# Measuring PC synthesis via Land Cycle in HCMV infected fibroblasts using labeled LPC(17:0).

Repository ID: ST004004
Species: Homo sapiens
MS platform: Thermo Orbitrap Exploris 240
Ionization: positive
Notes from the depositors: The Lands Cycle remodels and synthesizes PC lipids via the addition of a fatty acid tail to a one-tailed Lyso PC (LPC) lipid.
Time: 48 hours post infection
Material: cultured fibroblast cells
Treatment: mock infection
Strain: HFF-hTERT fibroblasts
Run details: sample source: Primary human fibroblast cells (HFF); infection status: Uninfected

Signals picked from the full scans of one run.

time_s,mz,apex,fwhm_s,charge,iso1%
342,519.488,6.9e4,4,-,-
342,1125.689,6.0e4,3,-,-
342,539.551,5.5e4,7,-,-
342,436.355,5.0e4,7,-,-
343,788.515,4.7e4,3,-,-
344,728.588,5.1e4,6,-,-
345,423.323,2.2e5,4,1,28
345,441.355,1.8e5,5,1,29
345,394.347,1.6e5,9,-,-
345,419.373,7.0e4,3,-,-
345,846.050,4.6e4,3,-,-
345,278.245,1.4e5,61,-,-
345,491.457,1.3e5,4,1,43
345,883.718,1.0e5,5,1,73
345,684.561,6.4e4,3,-,-
345,436.343,5.5e4,21,-,-
345,792.574,5.2e4,9,1,51
346,336.326,1.7e5,7,1,22
346,494.360,1.0e5,5,-,-
347,240.269,9.5e4,11,-,-
348,941.760,7.2e4,5,1,51
348,325.310,6.8e4,4,-,-
348,719.629,5.7e4,5,1,64
348,516.342,4.8e4,7,-,-
348,736.548,4.8e4,12,-,-
349,383.316,5.8e4,3,-,-
349,640.535,5.3e4,5,-,-
349,355.321,4.9e4,6,-,-
350,540.535,6.2e4,17,-,-
350,397.292,5.6e4,27,-,-
350,395.313,5.2e4,6,-,-
350,324.326,5.8e4,6,-,-
351,1372.793,6.4e4,3,-,-
351,762.527,5.2e4,29,-,-
352,519.488,1.7e5,4,-,-
352,298.310,5.3e4,3,-,-
352,509.504,4.7e4,7,-,-
353,490.389,4.6e5,6,1,23
353,1169.714,4.3e5,4,1,67
353,1191.696,2.4e5,4,1,65
353,676.491,6.9e4,7,-,-
353,422.326,6.2e4,8,-,-
353,696.553,4.7e4,3,-,-
354,798.587,4.9e5,4,1,60
354,429.240,4.6e5,6,1,27
354,464.373,4.5e5,6,1,31
354,435.322,4.1e5,5,1,26
354,261.148,2.0e5,6,-,-
354,783.574,8.6e4,5,-,-
354,630.449,7.1e4,13,-,-
354,815.562,5.1e4,14,-,-
354,467.221,5.0e4,16,-,-
354,301.141,4.9e4,7,-,-
354,358.368,4.8e4,47,-,-
354,472.436,3.6e5,4,1,28
354,722.533,2.2e5,7,1,49
354,401.341,2.1e5,5,1,38
354,393.297,1.8e5,5,1,21
354,700.885,1.5e5,4,-,-
354,383.331,8.7e4,6,-,-
354,537.191,8.6e4,5,-,-
354,259.190,7.9e4,5,-,-
354,430.389,7.2e4,6,-,-
354,717.554,6.1e4,6,-,-
354,838.558,5.5e4,9,-,-
354,266.284,4.5e4,14,-,-
355,1378.782,2.6e5,4,1,65
355,1356.801,2.5e5,4,1,94
355,757.594,1.2e5,3,-,-
355,1373.827,1.2e5,3,1,71
355,814.603,1.0e5,5,1,63
355,732.553,8.0e4,19,-,-
355,819.558,6.2e4,4,-,-
356,345.336,3.3e5,3,-,-
356,571.397,2.6e5,4,1,41
356,369.351,8.1e4,4,-,-
356,414.431,7.5e4,4,-,-
356,760.608,7.0e4,5,-,-
356,762.217,4.6e4,23,-,-
357,625.236,6.8e4,50,-,-
357,566.442,6.7e4,4,-,-
357,503.107,6.6e4,9,-,-
357,382.171,6.1e4,21,-,-
358,1197.684,3.8e5,3,1,68
358,599.346,2.2e5,4,2,65
358,642.210,1.6e5,5,1,43
358,1191.668,1.3e5,3,1,57
358,762.564,1.3e5,13,1,52
358,1201.698,1.3e5,4,-,-
358,610.337,9.4e4,2,-,-
358,1219.710,8.6e4,3,-,-
358,862.624,5.3e4,4,-,-
358,1223.681,5.2e4,3,-,-
358,795.666,4.8e4,4,-,-
358,225.196,4.7e4,18,-,-
359,647.512,8.6e4,6,-,-
359,546.488,8.5e4,16,-,-
359,758.532,8.1e4,9,1,51
359,474.379,7.8e4,21,-,-
359,680.522,6.3e4,6,-,-
359,433.250,6.0e4,17,-,-
360,884.542,6.8e5,5,1,61
360,889.498,4.1e5,5,1,55
360,489.313,3.0e5,17,-,-
360,405.300,2.2e5,7,1,29
360,967.632,1.6e5,4,1,88
360,911.479,1.6e5,4,1,83
360,962.676,1.4e5,6,1,80
360,853.707,1.3e5,3,1,52
360,867.515,1.1e5,6,1,83
360,1019.631,5.8e4,3,-,-
360,856.568,4.8e4,7,-,-
360,906.258,4.6e4,30,-,-
361,547.520,5.7e5,4,1,40
361,409.329,4.4e5,3,1,26
361,369.336,2.7e5,3,-,-
361,387.347,1.9e5,3,-,-
361,996.645,1.5e5,4,1,73
361,751.567,1.1e5,11,-,-
361,580.433,9.1e4,11,-,-
361,427.282,8.7e4,9,-,-
361,383.283,7.9e4,5,-,-
361,819.593,4.9e4,19,-,-
362,750.600,1.4e5,4,1,52
362,323.225,1.2e5,4,-,-
362,459.201,1.2e5,5,-,-
362,836.542,1.1e5,9,1,41
362,465.355,8.9e4,7,-,-
362,814.559,8.2e4,24,-,-
362,329.243,7.6e4,6,-,-
362,363.157,7.6e4,30,-,-
362,254.248,6.1e4,3,-,-
362,296.295,5.5e4,7,-,-
362,527.188,5.3e4,3,-,-
362,704.519,5.1e4,6,-,-
362,415.211,4.8e4,26,-,-
363,439.462,6.4e5,5,1,32
363,303.305,2.7e5,4,-,-
363,760.548,1.5e5,11,-,-
363,593.598,1.4e5,4,-,-
363,621.629,1.1e5,5,-,-
363,376.298,9.9e4,5,-,-
363,911.749,9.8e4,4,1,55
363,282.279,8.0e4,8,-,-
363,841.497,7.1e4,6,1,56
363,425.446,7.1e4,6,-,-
363,835.238,5.2e4,34,-,-
363,240.232,4.9e4,3,-,-
363,756.516,4.7e4,21,-,-
363,662.475,4.5e4,7,-,-
364,878.779,1.5e5,6,-,-
364,879.782,1.4e5,5,-,-
364,772.548,1.2e5,33,1,45
364,792.575,9.2e4,12,1,63
364,391.213,7.4e4,7,-,-
364,784.548,5.9e4,23,-,-
364,860.542,5.7e4,8,1,70
364,767.482,4.6e4,3,-,-
364,541.446,1.9e5,5,1,25
364,385.347,1.5e5,5,-,-
364,734.533,1.2e5,9,1,38
364,590.433,1.2e5,12,-,-
364,367.336,8.7e4,4,-,-
364,913.493,7.0e4,11,-,-
364,523.299,6.6e4,6,-,-
364,454.374,5.1e4,55,-,-
365,579.402,5.4e5,6,1,40
365,606.449,4.0e5,8,1,36
365,640.551,2.8e5,5,1,41
365,673.527,2.7e5,7,1,37
365,585.483,2.1e5,4,-,-
365,886.559,1.9e5,7,1,69
365,425.339,1.4e5,4,1,42
365,631.415,1.3e5,5,1,50
365,720.517,1.2e5,8,1,52
365,953.704,1.2e5,6,1,70
365,891.513,1.1e5,8,1,68
365,497.382,1.0e5,30,-,-
365,761.551,8.5e4,7,-,-
365,770.532,8.4e4,11,-,-
365,840.574,8.1e4,15,1,50
365,747.536,7.8e4,35,-,-
365,1103.867,7.4e4,3,-,-
365,621.386,5.0e4,4,-,-
365,710.532,4.8e4,7,-,-
365,646.473,4.7e4,17,-,-
366,425.362,4.5e5,7,1,31
366,650.475,2.1e5,7,1,42
366,1022.661,1.5e5,4,1,60
366,1167.734,1.2e5,3,-,-
366,367.376,1.2e5,14,-,-
366,678.506,8.0e4,19,1,62
366,1044.643,7.9e4,5,-,-
366,338.284,7.6e4,21,-,-
366,632.465,7.5e4,10,-,-
366,674.504,7.2e4,10,-,-
366,834.522,4.7e4,11,-,-
366,674.475,4.7e4,8,-,-
367,1243.752,1.1e5,3,-,-
367,747.517,5.5e4,4,-,-
